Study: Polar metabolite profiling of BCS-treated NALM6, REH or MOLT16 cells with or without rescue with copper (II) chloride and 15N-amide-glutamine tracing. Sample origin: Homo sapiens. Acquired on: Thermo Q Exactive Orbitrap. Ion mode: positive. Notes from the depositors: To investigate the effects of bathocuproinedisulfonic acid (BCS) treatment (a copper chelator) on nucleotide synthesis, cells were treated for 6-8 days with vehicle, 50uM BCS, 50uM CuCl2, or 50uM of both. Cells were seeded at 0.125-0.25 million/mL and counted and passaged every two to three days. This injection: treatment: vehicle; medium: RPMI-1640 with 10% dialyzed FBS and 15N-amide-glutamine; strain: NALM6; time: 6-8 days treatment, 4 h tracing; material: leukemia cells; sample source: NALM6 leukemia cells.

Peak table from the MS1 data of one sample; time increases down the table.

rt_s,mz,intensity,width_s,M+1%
214,442.911,9.1e4,55,-
214,533.995,7.9e4,9,-
214,286.072,7.7e4,7,-
214,102.128,6.5e4,12,-
215,150.055,3.3e5,19,-
215,523.956,1.9e5,31,-
215,118.123,1.0e5,15,-
217,164.055,3.3e5,16,-
217,103.087,3.1e5,19,-
217,182.066,2.2e5,15,-
217,150.076,2.1e5,26,-
217,278.086,9.2e4,23,-
217,459.992,8.7e4,34,-
218,174.076,4.6e5,20,-
218,882.867,1.1e5,16,-
218,160.061,7.7e4,15,-
218,144.085,7.7e4,12,-
220,186.076,5.2e5,16,-
220,667.009,1.6e5,23,-
220,201.024,1.6e5,17,-
220,181.016,1.3e5,13,-
220,279.058,8.2e4,7,-
220,216.196,8.0e4,15,-
220,328.109,7.2e4,112,-
220,384.294,6.1e4,23,-
221,199.027,4.3e5,19,-
221,262.091,1.7e5,17,-
221,757.550,7.9e4,29,-
223,243.097,2.4e5,41,-
223,87.399,1.8e5,29,-
223,483.908,1.3e5,34,-
223,172.141,1.1e5,179,-
223,381.019,8.4e4,16,-
223,811.664,8.0e4,20,-
223,815.693,7.3e4,17,-
223,115.075,6.9e4,9,-
223,798.593,6.6e4,13,-
224,127.087,6.1e5,25,-
224,98.071,5.1e5,6,-
224,138.066,4.9e5,6,-
224,112.087,4.8e5,6,-
224,101.071,4.7e5,6,-
224,163.098,4.6e5,7,-
224,154.098,4.5e5,4,-
224,73.076,4.2e5,7,-
224,149.082,3.9e5,6,-
224,152.082,3.7e5,7,-
224,166.098,3.3e5,6,-
224,126.066,2.8e5,9,-
224,134.071,2.7e5,4,-
224,150.103,2.6e5,7,-
224,369.001,2.5e5,29,-
224,138.103,2.5e5,10,-
224,170.093,2.4e5,6,-
224,156.077,2.3e5,7,-
224,188.093,2.1e5,15,-
224,139.087,2.0e5,9,-
224,209.103,1.6e5,7,-
224,151.087,1.5e5,7,-
224,234.133,1.4e5,22,-
224,123.092,1.3e5,131,-
224,133.076,1.2e5,45,-
224,153.066,1.1e5,82,-
224,127.050,1.1e5,13,-
224,270.314,1.1e5,33,-
224,475.012,1.0e5,58,-
224,157.170,9.2e4,20,-
224,481.941,7.7e4,39,-
224,422.976,7.1e4,38,-
224,800.611,7.0e4,15,-
226,195.077,3.4e5,42,-
226,348.063,7.9e4,29,-
226,226.074,7.7e4,9,-
227,449.968,4.8e5,55,-
227,487.005,3.1e5,38,-
227,230.065,1.2e5,29,-
227,536.166,9.2e4,128,-
227,778.568,6.8e4,15,-
227,388.252,6.3e4,22,-
227,194.085,6.2e4,10,-
229,213.087,3.4e5,28,-
230,213.098,1.6e5,49,-
230,156.102,8.5e4,96,-
230,190.071,7.5e4,28,-
230,722.506,7.0e4,19,-
231,445.944,6.5e5,67,-
231,446.018,2.0e5,44,-
231,488.008,6.3e4,25,-
233,342.026,4.2e5,19,14
233,359.053,2.7e5,19,-
233,412.935,2.5e5,63,-
233,428.950,1.8e5,28,-
233,111.493,1.5e5,68,-
233,154.050,1.2e5,46,-
233,284.059,8.6e4,38,-
234,252.107,5.0e5,22,-
234,171.077,4.2e5,35,-
234,215.102,3.7e5,31,-
234,150.113,3.6e5,16,-
234,324.016,2.8e5,23,-
